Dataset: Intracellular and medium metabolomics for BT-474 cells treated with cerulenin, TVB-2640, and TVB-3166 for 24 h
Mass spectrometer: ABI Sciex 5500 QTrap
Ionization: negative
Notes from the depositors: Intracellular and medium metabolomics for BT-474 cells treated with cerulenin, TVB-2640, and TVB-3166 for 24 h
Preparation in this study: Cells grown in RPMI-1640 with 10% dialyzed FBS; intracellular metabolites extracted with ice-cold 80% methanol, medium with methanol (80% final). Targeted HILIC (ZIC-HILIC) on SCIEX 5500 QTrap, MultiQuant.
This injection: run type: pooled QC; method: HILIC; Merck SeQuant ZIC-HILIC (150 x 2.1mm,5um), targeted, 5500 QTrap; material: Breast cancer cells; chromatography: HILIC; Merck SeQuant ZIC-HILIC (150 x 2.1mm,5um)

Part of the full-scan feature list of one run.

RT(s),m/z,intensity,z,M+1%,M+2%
84,253.217,5.0e3,-,-,-
85,93.035,4.4e4,-,-,-
85,195.045,1.6e4,-,-,-
89,227.202,1.1e4,-,-,-
106,93.035,4.5e6,-,-,-
106,195.045,2.7e6,-,-,-
106,269.249,1.3e4,-,-,-
138,87.009,3.5e2,-,-,-
151,87.009,3.5e2,-,-,-
154,78.960,2.1e2,-,-,-
156,78.960,2.1e2,-,-,-
161,88.052,3.9e5,-,-,-
163,73.030,9.2e4,-,-,-
163,78.960,1.2e2,-,-,-
167,78.960,1.6e2,-,-,-
175,78.960,2.5e2,-,-,-
179,78.960,8.3e1,-,-,-
181,78.960,2.1e2,-,-,-
182,78.960,8.3e1,-,-,-
185,87.009,1.7e2,-,-,-
195,44.998,1.5e6,-,-,-
205,78.960,1.2e2,-,-,-
210,59.014,7.2e5,-,-,-
219,87.009,4.4e2,-,-,-
230,147.045,1.6e6,-,-,-
248,78.960,8.3e1,-,-,-
256,78.960,2.3e2,-,-,-
256,78.960,1.8e2,-,-,-
267,408.011,2.0e2,-,-,-
269,78.960,3.5e2,-,-,-
285,78.960,6.4e2,-,-,-
286,408.011,1.3e2,-,-,-
294,78.960,7.9e2,-,-,-
295,408.011,3.3e2,-,-,-
304,78.960,3.2e2,-,-,-
307,408.011,3.3e2,-,-,-
312,78.960,5.6e2,-,-,-
315,78.960,5.6e2,-,-,-
323,78.960,2.4e2,-,-,-
325,408.011,4.0e2,-,-,-
327,78.960,7.9e2,-,-,-
332,78.960,6.4e2,-,-,-
335,78.960,5.6e2,-,-,-
337,79.957,1.8e4,-,-,-
339,120.012,4.0e4,-,-,-
345,78.960,7.0e2,-,-,-
346,78.960,1.1e3,-,-,-
346,408.011,5.0e2,-,-,-
347,78.960,3.2e2,-,-,-
350,78.960,1.3e3,-,-,-
354,78.960,4.0e2,-,-,-
356,78.960,9.9e2,-,-,-
357,408.011,3.0e2,-,-,-
357,78.960,4.0e2,-,-,-
360,408.011,7.0e2,-,-,-
363,102.056,7.8e3,-,-,-
364,128.035,1.9e3,-,-,-
364,408.011,6.0e2,-,-,-
365,79.957,5.1e4,-,-,-
367,78.960,1.1e3,-,-,-
368,88.040,2.9e4,-,-,-
368,87.009,4.1e3,-,-,-
373,120.012,4.3e4,-,-,-
376,115.004,1.1e3,-,-,-
377,78.960,1.6e3,-,-,-
378,78.960,9.9e2,-,-,-
380,88.040,6.2e4,-,-,-
380,99.009,4.0e3,-,-,-
382,78.960,1.2e3,-,-,-
384,88.040,1.5e5,-,-,-
384,78.960,1.1e3,-,-,-
387,88.040,1.4e5,-,-,-
387,408.011,7.0e2,-,-,-
388,102.056,3.5e6,-,-,-
388,128.035,1.2e6,-,-,-
393,78.960,1.4e3,-,-,-
395,78.960,8.9e2,-,-,-
396,115.004,1.1e5,-,-,-
399,88.040,1.6e6,-,-,-
401,115.004,4.3e5,-,-,-
402,88.040,1.5e6,-,-,-
402,78.960,8.0e2,-,-,-
403,71.014,5.5e4,-,-,-
415,99.009,4.3e3,-,-,-
416,74.007,1.2e3,-,-,-
418,73.033,2.8e4,-,-,-
429,408.011,4.0e2,-,-,-
430,115.004,1.2e4,-,-,-
433,115.004,1.4e4,-,-,-
439,120.012,5.9e5,-,-,-
439,115.004,1.8e4,-,-,-
440,74.007,1.8e5,-,-,-
443,78.960,5.0e2,-,-,-
464,115.004,2.0e4,-,-,-
477,408.011,1.9e2,-,-,-
491,71.014,9.4e3,-,-,-
498,408.011,1.9e2,-,-,-
519,111.009,7.6e4,-,-,-
519,173.009,7.1e3,-,-,-
523,120.012,3.7e3,-,-,-
530,408.011,1.5e2,-,-,-
775,156.078,2.0e5,-,-,-
776,131.083,3.2e6,-,-,-
